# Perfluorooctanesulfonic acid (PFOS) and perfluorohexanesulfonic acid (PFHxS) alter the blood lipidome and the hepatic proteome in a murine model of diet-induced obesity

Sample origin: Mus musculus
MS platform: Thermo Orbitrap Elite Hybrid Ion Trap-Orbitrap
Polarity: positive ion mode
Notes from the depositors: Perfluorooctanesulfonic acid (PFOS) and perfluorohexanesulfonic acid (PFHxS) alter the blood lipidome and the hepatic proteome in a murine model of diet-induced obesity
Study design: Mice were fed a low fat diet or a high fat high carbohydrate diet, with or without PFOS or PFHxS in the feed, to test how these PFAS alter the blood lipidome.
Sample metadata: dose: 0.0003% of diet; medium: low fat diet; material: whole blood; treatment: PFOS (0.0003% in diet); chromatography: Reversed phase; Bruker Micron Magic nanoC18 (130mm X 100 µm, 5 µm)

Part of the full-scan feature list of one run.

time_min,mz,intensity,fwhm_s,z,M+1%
43.25,1299.317,8.4e3,15,-,-
43.25,913.192,8.3e3,19,1,67
43.25,1222.343,7.9e3,47,1,71
43.25,1054.295,6.6e3,19,1,82
43.25,1146.324,5.9e3,49,-,-
43.25,980.276,4.4e3,22,1,62
43.25,839.173,4.3e3,22,-,-
43.25,843.566,2.6e3,56,-,-
43.25,1171.274,2.4e3,88,-,-
43.25,355.528,2.3e3,52,-,-
43.25,399.326,2.2e3,37,-,-
43.25,841.172,2.2e3,22,-,-
43.25,1266.321,2.1e3,42,-,-
43.25,1044.263,2.1e3,67,-,-
43.25,835.218,1.8e3,19,-,-
43.32,372.347,1.8e4,77,-,-
43.32,800.181,8.1e3,56,-,-
43.32,852.248,6.7e3,77,1,51
43.32,409.115,6.0e3,48,-,-
43.32,535.969,5.2e3,102,-,-
43.32,1148.323,5.1e3,49,1,75
43.32,369.989,4.9e3,60,-,-
43.32,427.923,4.9e3,52,-,-
43.32,784.582,4.8e3,44,-,-
43.32,908.236,4.6e3,47,-,-
43.32,753.611,4.5e3,74,-,-
43.32,402.021,4.3e3,102,-,-
43.32,428.374,4.2e3,92,-,-
43.32,1072.305,4.0e3,82,-,-
43.32,768.152,4.0e3,40,-,-
43.32,777.526,3.9e3,49,-,-
43.32,927.265,3.8e3,26,-,-
43.32,508.101,3.7e3,83,-,-
43.32,641.634,3.6e3,59,-,-
43.32,367.336,3.3e3,93,-,-
43.32,822.055,3.0e3,55,-,-
43.32,410.382,2.5e3,30,-,-
43.32,577.517,2.4e3,14,-,-
43.32,1296.359,2.3e3,45,-,-
43.32,715.088,2.1e3,60,-,-
